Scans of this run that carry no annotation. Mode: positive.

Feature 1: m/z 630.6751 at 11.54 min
(158.973,68)
(175.138,32)
(226.956,97)
(331.213,34)
(380.248,37)
(438.289,65)
(453.298,31)
(489.321,36)
(496.329,66)
(496.827,44)
(511.341,31)
(512.330,38)
(518.344,46)
(525.353,49)
(554.374,52)
(570.371,37)
(612.418,33)
(630.675,1000)

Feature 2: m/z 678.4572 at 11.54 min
(117.097,56)
(381.237,56)
(409.269,53)
(424.274,62)
(446.286,61)
(447.291,66)
(453.293,60)
(468.306,64)
(504.336,52)
(505.334,54)
(512.333,59)
(526.346,59)
(533.348,73)
(555.368,59)
(584.387,57)
(675.196,53)
(675.453,87)
(678.457,1000)

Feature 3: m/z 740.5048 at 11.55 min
(117.097,41)
(175.137,35)
(402.261,43)
(409.268,45)
(431.279,53)
(433.276,42)
(438.288,55)
(447.293,49)
(460.302,40)
(467.308,45)
(489.321,60)
(496.332,48)
(518.344,37)
(547.363,38)
(679.460,44)
(723.485,37)
(737.498,42)
(740.507,1000)

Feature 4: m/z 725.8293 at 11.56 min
(117.096,56)
(380.245,51)
(389.251,59)
(409.269,72)
(438.288,82)
(447.291,76)
(467.309,95)
(496.330,76)
(505.335,71)
(525.351,69)
(563.375,57)
(621.416,60)
(679.459,72)
(706.150,171)
(706.484,200)
(706.819,112)
(707.155,56)
(725.830,1000)

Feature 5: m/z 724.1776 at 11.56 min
(117.097,183)
(409.268,209)
(438.290,231)
(447.293,243)
(467.309,266)
(496.330,185)
(505.335,201)
(525.351,180)
(563.374,183)
(621.417,194)
(679.458,188)
(706.149,306)
(706.483,306)
(706.819,176)
(720.825,697)
(721.159,1000)
(721.492,742)
(721.828,353)

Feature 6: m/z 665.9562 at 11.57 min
(117.097,425)
(226.954,651)
(380.253,314)
(409.265,293)
(417.268,302)
(424.271,374)
(446.284,296)
(447.288,288)
(511.335,403)
(526.346,306)
(540.352,344)
(583.391,304)
(663.445,705)
(663.691,1000)
(663.939,697)
(664.196,547)
(664.437,434)
(665.951,845)

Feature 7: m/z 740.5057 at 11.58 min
(117.096,34)
(402.259,34)
(409.269,39)
(431.281,50)
(433.276,38)
(438.287,49)
(447.293,40)
(460.300,46)
(467.309,47)
(489.320,51)
(496.329,39)
(505.332,33)
(518.342,43)
(621.415,34)
(679.457,35)
(723.485,39)
(737.495,53)
(740.506,1000)

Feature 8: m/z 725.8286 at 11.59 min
(117.096,46)
(380.247,56)
(389.251,60)
(409.267,66)
(438.288,85)
(447.292,79)
(467.309,88)
(496.329,67)
(505.333,59)
(525.350,58)
(554.370,47)
(563.373,51)
(621.413,55)
(679.456,62)
(706.148,64)
(706.481,84)
(706.818,53)
(725.830,1000)

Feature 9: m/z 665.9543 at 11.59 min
(99.087,308)
(117.095,557)
(158.968,320)
(226.953,451)
(409.270,420)
(467.311,396)
(475.308,313)
(496.331,372)
(504.324,384)
(511.331,348)
(533.343,296)
(583.395,306)
(591.389,344)
(621.409,313)
(663.435,512)
(663.690,616)
(663.937,862)
(665.952,1000)

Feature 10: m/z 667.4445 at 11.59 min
(87.051,48)
(117.096,45)
(133.092,46)
(226.954,53)
(424.272,47)
(447.294,45)
(453.293,57)
(475.303,48)
(496.329,49)
(525.347,62)
(526.341,46)
(533.346,45)
(554.369,57)
(555.363,44)
(577.371,48)
(663.943,69)
(664.438,69)
(667.445,1000)

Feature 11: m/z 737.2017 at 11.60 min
(117.096,666)
(402.259,694)
(409.267,820)
(431.278,809)
(433.277,707)
(438.288,1000)
(447.294,829)
(460.301,981)
(467.307,752)
(489.319,746)
(491.318,572)
(496.328,724)
(505.331,621)
(518.340,635)
(525.348,578)
(621.415,591)
(679.456,706)
(723.481,669)

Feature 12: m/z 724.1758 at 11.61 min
(117.096,582)
(175.137,441)
(380.245,605)
(389.249,580)
(409.266,823)
(438.288,955)
(447.291,939)
(467.310,1000)
(467.808,431)
(496.328,855)
(505.332,830)
(525.348,689)
(563.372,688)
(621.414,762)
(679.454,866)
(720.822,519)
(721.156,659)
(721.490,477)

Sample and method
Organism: Mus musculus
Mass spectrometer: impact
Study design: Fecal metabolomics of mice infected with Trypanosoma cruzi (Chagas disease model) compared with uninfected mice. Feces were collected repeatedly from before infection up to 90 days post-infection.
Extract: 50% methanol
Infection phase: post
Health: Chagas disease (infected)
Material: feces
Method: LC-MS C18 positive ESI, maXis Impact
Treatment: Trypanosoma cruzi infection (CL+Luc)
Latitude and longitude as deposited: 32.84 N, 117.26 W
Time: day 3 post-infection
Tags: Chagas, fecal, Trypanosoma cruzi
Repository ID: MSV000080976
